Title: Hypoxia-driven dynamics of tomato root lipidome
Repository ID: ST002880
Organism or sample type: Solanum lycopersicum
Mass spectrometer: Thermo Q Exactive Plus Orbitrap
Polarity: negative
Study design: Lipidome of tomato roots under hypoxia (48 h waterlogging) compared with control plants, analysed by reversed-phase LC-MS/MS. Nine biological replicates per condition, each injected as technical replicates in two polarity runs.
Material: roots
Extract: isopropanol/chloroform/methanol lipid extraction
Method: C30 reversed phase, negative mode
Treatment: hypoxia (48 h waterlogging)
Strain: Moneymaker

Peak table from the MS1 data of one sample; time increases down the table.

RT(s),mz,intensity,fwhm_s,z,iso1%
964,228.9055,7.6e4,33,-,-
964,198.8638,6.7e4,11,-,-
964,204.8820,6.5e4,29,-,-
964,176.9124,6.0e4,18,-,-
964,158.8922,5.8e4,35,-,-
964,203.8832,5.5e4,22,-,-
964,186.8873,5.1e4,34,-,-
966,200.8582,4.6e5,11,-,-
966,101.9323,4.6e5,19,1,7
966,117.9178,4.2e5,11,-,-
966,142.9279,4.2e5,18,-,-
966,130.9278,2.3e5,21,-,-
966,219.8783,2.2e5,34,-,-
966,112.9803,1.7e5,30,-,-
966,160.9174,1.5e5,19,-,-
966,134.9206,1.5e5,18,-,-
966,118.9351,1.2e5,18,-,-
966,333.8562,1.0e5,11,-,-
966,332.8267,9.0e4,16,-,-
966,256.9063,8.9e4,13,-,-
966,158.9105,7.1e4,18,-,-
966,161.8930,6.6e4,50,-,-
966,878.6289,5.8e4,11,1,79
966,335.8562,5.7e4,13,-,-
966,274.8960,5.5e4,11,-,-
966,338.8579,5.3e4,13,-,-
966,343.8528,5.2e4,30,-,-
967,643.1788,2.2e5,18,-,-
967,127.0388,1.1e5,33,-,-
967,128.9273,1.0e5,16,-,-
967,187.8881,8.5e4,56,-,-
967,115.9604,8.1e4,18,-,-
967,159.0398,7.7e4,21,-,-
967,115.9151,7.6e4,8,-,-
967,192.8898,5.6e4,35,-,-
967,190.9205,5.4e4,21,-,-
969,792.5767,4.4e5,10,1,48
969,113.0235,2.3e5,14,-,-
969,754.5399,2.3e5,10,1,35
969,112.9804,1.6e5,16,-,-
969,206.8828,6.7e4,33,-,-
969,677.5844,6.4e4,8,-,-
972,145.0495,3.5e5,10,-,-
972,775.5502,7.5e4,11,1,45
974,951.6267,8.5e4,11,1,57
975,239.0596,1.3e5,9,-,-
975,165.0399,8.5e4,11,-,-
977,856.6077,2.5e5,16,1,60
977,814.5601,1.7e5,10,1,45
978,649.5142,7.5e4,11,1,42
979,698.5044,1.8e5,11,1,67
979,821.4976,6.9e4,8,1,52
979,596.5263,5.9e4,10,-,-
980,581.5265,1.7e5,9,1,36
980,112.9977,7.6e4,34,-,-
982,989.6426,3.4e5,9,1,64
982,813.5749,1.7e5,11,-,-
983,127.0388,1.0e5,25,-,-
985,113.0230,2.4e5,15,-,-
985,863.5661,1.6e5,10,1,53
988,248.9604,1.8e5,21,-,-
988,112.9444,1.5e5,16,-,-
988,977.6423,1.2e5,11,1,59
990,146.9225,2.6e5,39,-,-
990,623.5048,1.3e5,8,1,32
990,598.1913,1.3e5,15,1,23
990,113.0242,9.0e4,10,-,-
993,839.5898,6.4e4,11,-,-
993,705.5131,5.9e4,6,1,50
994,342.8552,3.1e5,23,-,-
994,280.8985,5.1e4,18,-,-
996,341.8575,2.4e5,18,-,-
996,256.9064,1.4e5,16,-,-
996,332.8268,1.4e5,19,-,-
996,343.8522,1.0e5,16,-,-
996,158.9813,1.0e5,56,-,-
996,158.9088,8.6e4,10,-,-
996,340.8597,8.4e4,26,-,-
996,115.8788,8.2e4,31,-,-
996,779.6046,8.0e4,10,1,68
998,259.9007,3.1e5,16,-,-
998,136.8905,2.7e5,19,-,-
998,201.8585,1.5e5,19,-,-
998,158.9675,1.2e5,24,-,-
998,198.8638,8.8e4,18,-,-
998,183.8971,8.5e4,23,-,-
998,260.8992,6.9e4,19,-,-
998,331.8290,6.4e4,19,-,-
999,844.6079,4.1e5,13,1,56
999,274.8961,6.8e4,16,-,-
1001,115.9604,7.6e4,26,-,-
1001,307.9046,5.4e4,18,-,-
1001,700.5024,5.3e4,40,-,-
1002,145.0495,3.7e5,51,-,-
1002,749.5342,3.3e5,10,1,42
1002,112.9461,1.5e5,10,-,-
1002,814.6057,1.2e5,10,1,42
1002,159.0408,7.3e4,29,-,-
1004,117.9178,3.9e5,32,-,-
1004,113.0230,2.5e5,16,-,-
1004,704.5241,7.7e4,10,1,43
1006,142.9279,4.3e5,27,-,-
1006,115.9151,9.1e4,21,-,-
1006,112.9977,8.6e4,19,-,-
1006,826.5611,8.1e4,11,1,61
1006,115.9227,7.3e4,23,-,-
1007,112.9802,1.8e5,26,-,-
1007,210.8482,5.1e4,31,-,-
1009,956.6755,4.3e5,11,1,64
1009,643.1789,3.1e5,39,1,54
1009,738.5081,1.2e5,11,1,43
1009,127.0388,9.9e4,26,-,-
1010,146.9211,2.3e5,95,-,-
1012,891.4691,6.8e4,8,1,57
1014,768.5554,4.4e5,11,1,48
1014,112.9450,1.7e5,14,-,-
1015,437.2058,1.6e5,92,-,-
1015,930.6603,1.5e5,11,1,74
1015,521.3408,1.1e5,14,1,52
1015,645.1814,6.3e4,18,-,-
1017,597.1890,2.6e5,53,-,-
1017,112.9804,1.6e5,31,-,-
1019,112.9463,1.3e5,10,-,-
1019,583.1363,9.7e4,84,1,41
1019,158.8922,7.7e4,35,-,-
1019,806.5920,5.6e4,13,-,-
1020,100.9246,3.6e5,21,-,-
1020,115.9607,8.7e4,16,-,-
1020,116.9313,5.4e4,66,-,-
1020,144.9158,5.1e4,10,-,-
1022,189.9204,4.9e5,306,-,-
1022,111.0074,5.9e4,23,-,-
1023,116.9236,6.3e4,19,-,-
1025,844.6077,3.4e5,13,1,57
1027,826.5607,1.6e5,13,1,54
1027,158.9680,1.0e5,43,-,-
1027,670.5638,9.5e4,10,-,-
1027,115.9152,9.0e4,19,-,-
1028,738.5509,1.0e5,11,-,-
1028,784.5410,7.3e4,13,1,51
1028,112.9978,6.7e4,21,-,-
1030,598.5420,3.5e5,11,1,39
1030,666.5296,2.0e5,11,1,41
1030,712.5197,1.7e5,11,1,55
1030,144.8650,5.6e4,29,-,-
1031,756.5550,2.0e5,11,1,39
1033,832.6080,4.4e5,11,1,51
1033,856.6076,3.3e5,11,1,46
1033,801.5738,1.3e5,11,1,45
1033,840.5763,5.9e4,16,-,-
1033,112.9976,5.9e4,8,-,-
1035,113.0229,2.5e5,10,-,-
1035,794.5714,9.4e4,11,1,64
1036,158.8921,8.1e4,13,-,-
1036,144.9281,5.2e4,10,-,-
1038,117.9178,3.9e5,23,-,-
1039,116.8862,6.2e4,103,-,-
1039,200.8840,5.6e4,79,-,-
1041,127.0388,9.7e4,14,-,-
1041,115.9607,7.9e4,11,-,-
1043,114.9327,4.9e5,87,-,-
1043,113.0236,2.7e5,11,-,-
1043,112.9802,1.9e5,40,-,-
1043,158.9678,1.2e5,50,-,-
1043,158.9686,1.1e5,48,-,-
1043,158.9813,1.0e5,31,-,-
1043,115.9150,9.6e4,42,-,-
1043,535.4159,9.5e4,11,-,-
1043,115.9160,8.7e4,10,-,-
1043,134.9264,6.9e4,228,-,-
1043,196.8539,5.0e4,74,-,-
1044,145.0495,4.3e5,257,-,-
1044,121.0282,2.9e5,246,1,10
1044,256.9063,1.5e5,45,-,-
1044,116.9233,6.4e4,27,-,-
1044,536.4193,5.8e4,6,-,-
1046,100.9246,3.9e5,21,-,-
1046,827.5905,1.7e5,10,1,49
1046,115.8780,8.0e4,13,-,-
1046,763.5500,7.9e4,13,1,52
1046,158.9082,7.6e4,11,-,-
1046,119.9332,5.3e4,11,-,-
1047,261.9142,1.4e5,56,-,-
1047,555.3014,5.5e4,8,-,-
1049,201.8584,1.7e5,40,-,-
1049,854.6283,9.5e4,10,1,46
1049,116.8853,5.7e4,11,-,-
1051,100.9245,4.3e5,56,-,-
1051,131.9144,2.2e5,267,-,-
1051,112.9805,1.9e5,47,-,-
1051,128.9273,1.5e5,100,-,-
1051,260.8992,9.5e4,29,-,-
1051,338.8577,8.9e4,48,-,-
1051,322.7979,8.0e4,26,-,-
1052,145.9301,3.7e5,267,-,-
1052,112.9809,2.0e5,8,-,-
1052,116.9238,9.9e4,13,-,-
1052,159.0392,9.5e4,60,-,-
1052,417.8759,6.0e4,34,-,-
1052,251.8853,5.9e4,69,-,-
1054,226.9781,4.8e5,69,-,-
1054,130.9277,2.9e5,13,-,-
1054,213.9102,2.4e5,79,-,-
1054,199.8504,2.1e5,69,-,-
1054,303.8986,1.9e5,71,-,-
1054,334.8548,1.4e5,45,-,-
1054,160.9345,1.2e5,88,-,-
1054,115.9596,1.0e5,60,-,-
1054,135.8936,8.6e4,61,-,-
1054,116.9681,6.4e4,40,-,-
1056,257.9085,9.6e4,71,-,-
1056,190.9205,7.1e4,72,-,-
1057,117.9177,4.7e5,26,-,-
1057,259.9007,2.8e5,42,1,11
1057,330.8570,1.3e5,42,-,-
1057,115.9236,1.1e5,80,-,-
1057,332.8552,8.0e4,47,-,-
1057,198.8638,7.6e4,42,-,-
1057,242.9057,6.4e4,27,-,-
1057,499.3646,5.6e4,14,-,-
1059,158.9814,1.1e5,47,-,-
1059,794.5708,7.6e4,6,-,-
1059,798.5655,6.1e4,11,-,-
1059,944.6755,5.1e4,8,1,67
1060,756.5551,3.3e5,11,1,48
1060,471.3844,2.1e5,10,1,28
1060,112.9460,1.6e5,21,-,-
1060,549.2977,9.6e4,16,1,31
1060,214.9088,7.3e4,76,-,-
1060,547.2968,6.9e4,23,-,-
1060,629.1269,6.7e4,68,-,-
1062,806.5915,6.4e4,10,1,42
1064,206.8827,8.0e4,84,-,-
1065,965.6419,6.0e4,11,-,-
1067,113.0231,2.7e5,24,-,-
1067,744.5554,1.2e5,10,1,43
1067,112.9976,7.3e4,11,-,-
1067,116.9313,6.4e4,66,-,-
1067,144.9790,6.0e4,35,-,-
1067,204.8820,5.8e4,35,-,-
1067,200.8507,5.1e4,63,-,-
1068,115.9233,8.8e4,72,-,-
1068,116.9234,7.0e4,40,-,-
1068,239.0595,5.7e4,13,-,-
1070,115.9149,9.5e4,13,-,-
1070,144.9160,5.9e4,11,-,-
1070,304.8989,5.7e4,42,-,-
1072,112.9803,2.0e5,27,-,-
1072,127.0388,1.0e5,56,-,-
1073,332.8267,1.1e5,77,-,-
1073,827.5891,9.7e4,10,1,47
1073,158.8922,7.0e4,21,-,-
1076,180.9726,1.4e5,72,-,-
1076,203.8832,5.6e4,82,-,-
1078,551.1987,2.1e5,13,1,28
1078,112.9447,1.9e5,24,-,-
1078,299.9191,6.3e4,26,-,-
1080,991.6577,9.5e4,10,1,50
1080,858.6231,5.3e4,13,1,65
1081,112.9801,2.0e5,21,-,-
1081,756.5552,1.5e5,10,1,49
1081,722.5561,7.0e4,10,-,-
1083,115.9150,8.9e4,10,-,-
1083,654.5679,7.1e4,11,-,-
1083,655.5719,5.3e4,8,-,-
1088,248.9603,1.2e5,55,-,-
1088,828.5765,1.1e5,13,-,-
1088,150.8884,7.3e4,14,-,-
1088,294.9504,6.5e4,10,-,-
1089,114.9327,4.4e5,24,-,-
1089,259.9007,2.9e5,13,-,-
1089,201.8584,1.6e5,14,-,-
1089,928.6340,1.4e5,13,1,51
1089,340.8596,9.1e4,130,-,-
1089,260.8991,8.6e4,11,-,-
1089,637.5058,5.4e4,8,-,-
1091,136.8904,3.7e5,14,-,-
1091,974.6241,2.7e5,14,1,54
1091,135.8936,1.5e5,14,-,-
1091,256.9063,1.4e5,13,-,-
1091,681.5125,1.3e5,10,1,40
1091,849.5888,1.3e5,10,1,59
1091,132.8990,8.6e4,11,-,-
1091,104.1723,8.0e4,6,-,-
1091,104.2837,5.5e4,6,-,-
1091,749.5000,5.1e4,13,-,-
1093,115.9149,9.6e4,11,-,-
1093,212.8490,8.7e4,37,-,-
1094,117.9177,4.2e5,16,-,-
1094,294.1793,8.1e4,16,-,-
1094,158.8918,6.8e4,13,-,-
1096,158.9675,1.3e5,66,-,-
1097,112.9808,1.4e5,8,-,-
1097,158.9815,1.0e5,11,-,-
1097,922.6394,9.6e4,13,-,-
1097,814.6401,7.6e4,16,1,70
1099,714.5075,2.1e5,10,1,45
1099,112.9806,2.0e5,26,-,-
1102,112.9447,1.9e5,27,-,-
1102,203.8831,5.8e4,24,-,-
1104,870.6230,8.6e4,11,1,53
1104,144.8655,6.3e4,113,-,-
1105,115.9236,1.1e5,56,-,-
1105,144.9586,9.0e4,87,-,-
1105,958.6902,5.7e4,10,-,-
1105,709.5631,5.1e4,8,-,-
1107,130.9277,3.2e5,190,-,-
1107,160.9344,1.2e5,19,-,-
1107,335.8561,1.0e5,27,-,-
1107,119.9230,7.8e4,18,-,-
1107,146.9379,7.0e4,101,-,-
1107,322.7977,5.9e4,40,-,-
1107,144.9801,5.4e4,56,-,-
1109,461.4004,2.2e5,11,1,31
1109,336.8557,1.8e5,95,1,19
1109,101.9227,1.5e5,39,-,-
1109,115.9153,9.0e4,58,-,-
1109,116.9685,6.2e4,125,-,-
1110,828.5763,4.7e5,13,1,53
1110,100.9245,4.1e5,19,-,-
1110,206.8826,9.7e4,26,-,-
1112,118.9255,4.4e5,240,-,-
1112,842.5899,1.6e5,11,1,46
1113,744.5555,3.9e5,10,1,40
1113,112.9800,2.2e5,18,-,-
1113,144.9161,6.8e4,71,-,-
1113,144.8665,5.1e4,16,-,-
1115,782.5705,1.0e5,10,1,58
1117,112.9802,2.2e5,51,-,-
1117,127.0387,8.3e4,11,-,-
1120,332.8266,1.2e5,43,-,-
1121,676.5562,5.8e4,10,-,-
1123,341.8573,1.9e5,53,-,-
1123,343.8526,8.1e4,111,-,-
1123,280.8983,5.4e4,47,-,-
1125,112.9455,2.0e5,76,-,-
1125,846.6228,1.4e5,13,1,52
1125,906.6439,7.1e4,11,1,83
1125,958.6290,5.4e4,8,-,-
1126,844.6519,2.7e5,8,1,52
1126,996.7059,1.6e5,10,1,51
1126,331.8288,5.3e4,47,-,-
1128,100.9245,4.0e5,31,-,-
1128,609.5575,2.6e5,10,1,47
1128,723.5346,1.5e5,10,1,48
1128,677.5445,1.1e5,8,1,55
1128,158.8921,7.5e4,27,-,-
1128,214.9088,6.6e4,74,-,-
1129,115.8785,9.6e4,39,-,-
1131,188.8870,1.1e5,212,-,-
1131,127.0388,9.6e4,39,-,-
1133,226.9781,5.0e5,55,1,8
1133,874.6626,3.9e5,14,1,52
1133,765.5289,2.1e5,8,1,53
1133,158.9822,9.2e4,11,-,-
1133,116.9313,7.2e4,45,-,-
1134,116.9237,7.0e4,18,-,-
1134,271.0160,5.1e4,51,-,-
1136,210.9159,1.2e5,77,-,-
1136,329.9017,5.2e4,76,-,-
1138,782.5707,3.1e5,10,1,43
1138,113.0229,2.7e5,13,-,-
1138,158.9812,1.1e5,29,-,-
1139,159.0408,8.6e4,13,-,-
1139,274.8959,7.6e4,35,-,-
1139,251.8852,5.8e4,51,-,-
1141,209.8493,5.7e4,40,-,-
1142,113.0242,1.1e5,23,-,-
1144,946.6910,1.1e5,10,1,91
1144,796.6327,6.1e4,8,-,-
1144,529.4626,5.3e4,14,1,46
1144,144.8658,5.3e4,24,-,-
1146,158.9676,1.2e5,39,-,-
1146,956.6136,9.4e4,10,1,83
1146,158.9690,9.4e4,18,-,-
1146,849.5887,8.9e4,10,1,70
1146,910.6236,5.7e4,11,-,-
1147,796.5866,1.2e5,11,1,62
1147,159.0392,9.1e4,66,-,-
1147,116.9236,7.3e4,19,-,-
1150,158.8921,6.9e4,13,-,-
1154,598.1914,1.1e5,37,1,26
1155,782.5611,6.7e4,6,1,53
1155,165.0399,6.7e4,10,-,-
1155,239.0595,6.3e4,16,-,-
1157,112.9802,2.2e5,45,-,-
1157,668.5842,1.3e5,8,1,40
1157,736.5714,8.6e4,10,-,-
1157,313.0787,7.9e4,10,-,-
1157,223.0280,5.2e4,14,-,-
1157,144.9794,5.0e4,24,-,-
1158,117.9177,4.5e5,55,-,-
1160,115.9605,8.6e4,37,-,-
1160,144.9285,6.3e4,48,-,-
1162,102.9313,1.0e5,6,-,-
1163,100.9245,3.6e5,24,-,-
1163,115.9235,1.1e5,29,-,-
1163,158.9813,1.0e5,45,-,-
1163,116.9315,7.2e4,24,-,-
1163,723.5783,5.2e4,18,-,-
